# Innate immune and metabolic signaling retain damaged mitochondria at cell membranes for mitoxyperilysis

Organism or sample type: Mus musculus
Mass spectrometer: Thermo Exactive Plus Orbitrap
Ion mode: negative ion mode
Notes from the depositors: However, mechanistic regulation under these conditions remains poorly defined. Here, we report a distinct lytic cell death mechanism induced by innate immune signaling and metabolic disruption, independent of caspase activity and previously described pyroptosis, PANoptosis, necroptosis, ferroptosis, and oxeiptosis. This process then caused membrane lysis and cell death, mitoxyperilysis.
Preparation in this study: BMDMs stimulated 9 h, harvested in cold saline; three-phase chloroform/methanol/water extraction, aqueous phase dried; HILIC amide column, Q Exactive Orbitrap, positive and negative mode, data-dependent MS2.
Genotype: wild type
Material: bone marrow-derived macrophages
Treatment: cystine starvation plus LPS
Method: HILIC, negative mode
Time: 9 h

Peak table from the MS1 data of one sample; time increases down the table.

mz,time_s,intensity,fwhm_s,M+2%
229.144,809,4.0e4,22,-
350.185,809,3.9e4,12,-
134.866,811,6.9e5,31,-
304.047,811,6.1e5,34,-
166.836,811,4.6e5,36,-
749.936,811,2.1e5,17,-
134.023,811,2.0e5,14,-
291.101,811,1.7e5,14,-
736.926,811,1.4e5,22,-
71.054,811,1.2e5,34,-
177.041,811,1.1e5,31,-
91.633,811,8.0e4,17,-
748.929,811,7.7e4,14,-
174.077,811,7.7e4,19,-
735.919,811,7.1e4,12,-
62.861,811,6.9e4,19,-
267.131,811,6.1e4,26,-
163.026,811,5.9e4,22,-
92.025,811,5.7e4,12,-
147.031,811,5.6e4,12,-
199.170,811,5.5e4,10,-
215.051,811,5.4e4,19,-
192.034,811,4.8e4,19,-
217.030,811,4.4e4,12,-
279.101,813,4.1e5,10,-
224.060,813,2.1e5,10,-
267.189,813,9.2e4,31,-
708.895,813,7.8e4,12,-
722.910,813,5.4e4,10,-
165.056,813,4.2e4,26,-
706.902,816,5.3e4,12,-
155.046,816,4.1e4,15,-
348.054,816,3.8e4,10,-
693.872,816,2.7e4,10,-
290.088,818,1.3e5,17,-
189.034,818,1.0e5,17,-
192.053,818,5.9e4,7,-
676.891,818,5.6e4,10,-
482.254,818,5.1e4,22,-
739.536,818,2.7e4,19,-
178.040,821,8.8e5,10,-
123.902,821,1.9e5,37,-
466.211,821,1.2e5,10,-
304.063,821,7.8e4,17,-
486.256,821,5.0e4,10,-
320.128,821,3.7e4,25,-
328.224,821,3.6e4,12,-
171.832,821,3.5e4,12,-
831.410,821,3.1e4,19,-
364.201,821,3.0e4,10,-
398.104,821,3.0e4,15,-
263.023,821,2.7e4,34,-
363.112,823,6.0e5,12,29
167.837,823,4.7e4,17,-
169.834,823,4.5e4,15,-
385.094,823,3.1e4,10,-
127.897,823,3.0e4,25,-
266.089,826,2.6e5,17,-
166.834,826,1.4e5,15,-
128.999,826,1.3e5,10,-
130.996,826,8.1e4,7,-
447.192,826,3.2e4,10,-
150.042,828,2.0e5,20,-
183.016,828,6.8e4,15,-
402.122,828,5.5e4,10,34
366.146,828,4.2e4,12,-
278.055,833,7.9e5,10,-
301.114,836,2.7e4,12,-
299.116,838,7.7e4,12,-
334.177,838,3.9e4,34,-
127.943,838,2.8e4,48,-
140.976,841,3.1e5,65,-
142.973,841,3.0e5,68,-
87.972,841,2.9e5,65,-
89.969,841,1.8e5,65,-
329.127,841,1.7e5,12,29
195.976,841,1.3e5,102,-
338.127,841,1.2e5,12,36
192.053,841,8.4e4,12,-
268.801,841,2.8e4,27,-
236.079,843,7.0e5,12,-
837.953,843,1.1e5,15,-
702.878,843,1.0e5,12,-
850.961,843,6.1e4,15,-
108.919,843,3.6e4,51,-
851.968,846,2.4e5,24,-
824.943,846,7.8e4,15,-
838.960,848,1.6e5,29,-
810.928,848,1.2e5,15,-
330.167,848,1.1e5,10,-
336.158,848,5.2e4,10,-
127.873,848,4.9e4,15,-
803.920,848,3.4e4,10,-
239.059,850,5.1e5,14,33
297.104,850,4.6e4,12,-
837.345,850,3.4e4,19,-
129.870,850,3.1e4,15,-
70.946,853,7.2e5,70,-
72.943,853,7.1e5,61,-
265.132,853,5.0e5,10,30
180.053,853,1.4e5,12,-
230.153,853,8.5e4,7,-
330.203,853,8.2e4,14,-
172.830,853,8.1e4,14,-
197.973,853,7.9e4,44,-
330.955,853,5.5e4,14,-
135.945,853,5.4e4,27,-
155.911,853,5.3e4,27,-
332.952,853,5.1e4,17,-
185.166,853,4.3e4,7,-
261.041,853,3.7e4,12,-
91.967,853,3.7e4,39,-
312.983,853,3.5e4,14,-
695.335,853,2.9e4,14,-
150.887,853,2.7e4,32,-
147.045,855,6.0e5,12,-
200.048,855,5.1e5,14,31
148.864,855,4.8e5,29,-
197.808,855,3.9e5,26,-
291.944,855,3.0e5,17,71
839.962,855,1.2e5,29,-
295.937,855,1.1e5,14,-
152.936,855,6.9e4,48,-
257.994,855,6.9e4,12,-
123.949,855,6.6e4,49,-
171.832,855,6.0e4,19,-
267.080,855,5.8e4,19,-
259.991,855,5.1e4,12,-
174.829,855,4.2e4,19,-
152.884,855,3.5e4,32,-
219.077,855,3.4e4,17,-
731.002,855,2.7e4,14,-
195.811,858,3.1e5,29,-
74.940,858,1.1e5,63,-
193.979,858,9.8e4,105,-
828.946,858,8.4e4,10,-
180.033,858,7.3e4,10,-
357.214,858,5.0e4,17,-
129.870,858,4.5e4,10,-
815.937,858,4.5e4,10,-
129.869,858,3.6e4,10,-
318.113,858,3.4e4,14,-
150.861,858,3.4e4,24,-
616.236,858,2.9e4,22,-
172.827,858,2.8e4,22,-
178.037,858,2.7e4,41,-
215.092,858,2.7e4,17,-
816.945,860,6.7e5,12,-
190.054,860,4.7e5,24,5
829.953,860,2.8e5,12,-
199.805,860,1.6e5,29,-
261.055,860,1.5e5,22,-
196.028,860,1.1e5,17,-
187.038,860,8.9e4,26,-
207.077,860,8.2e4,14,-
146.061,860,6.4e4,12,-
336.169,860,5.1e4,24,-
201.802,860,4.5e4,21,-
113.024,860,4.4e4,26,-
259.059,860,4.4e4,12,-
838.010,860,4.2e4,17,-
227.104,860,3.4e4,38,-
732.001,860,3.1e4,27,-
789.922,862,7.1e5,12,-
335.050,862,4.1e5,10,60
803.938,862,3.9e5,12,-
233.086,862,1.7e5,10,-
823.953,862,1.6e5,14,-
147.068,862,1.5e5,7,-
329.127,862,1.3e5,12,-
190.051,862,1.2e5,14,-
403.114,862,1.0e5,10,-
467.210,862,8.1e4,14,-
172.830,862,6.2e4,12,-
178.018,862,6.0e4,14,-
431.233,862,5.8e4,12,-
262.127,862,5.3e4,17,-
144.046,862,4.7e4,14,-
226.031,862,4.0e4,26,-
168.989,862,3.7e4,22,-
201.077,862,3.6e4,43,-
250.981,862,3.0e4,29,-
141.031,862,2.9e4,7,-
173.829,862,2.9e4,22,-
243.062,865,5.5e5,12,-
257.960,865,3.0e5,12,-
259.957,865,1.9e5,12,-
833.467,865,1.4e5,14,-
166.064,865,1.4e5,12,-
300.192,865,1.3e5,29,-
261.952,865,1.0e5,10,-
783.416,865,1.0e5,12,-
154.850,865,9.6e4,10,-
156.847,865,9.5e4,7,-
224.010,865,6.8e4,10,-
153.031,865,6.4e4,12,-
787.929,865,5.2e4,7,-
258.075,865,4.9e4,10,-
168.061,865,4.6e4,10,-
364.187,865,4.5e4,14,-
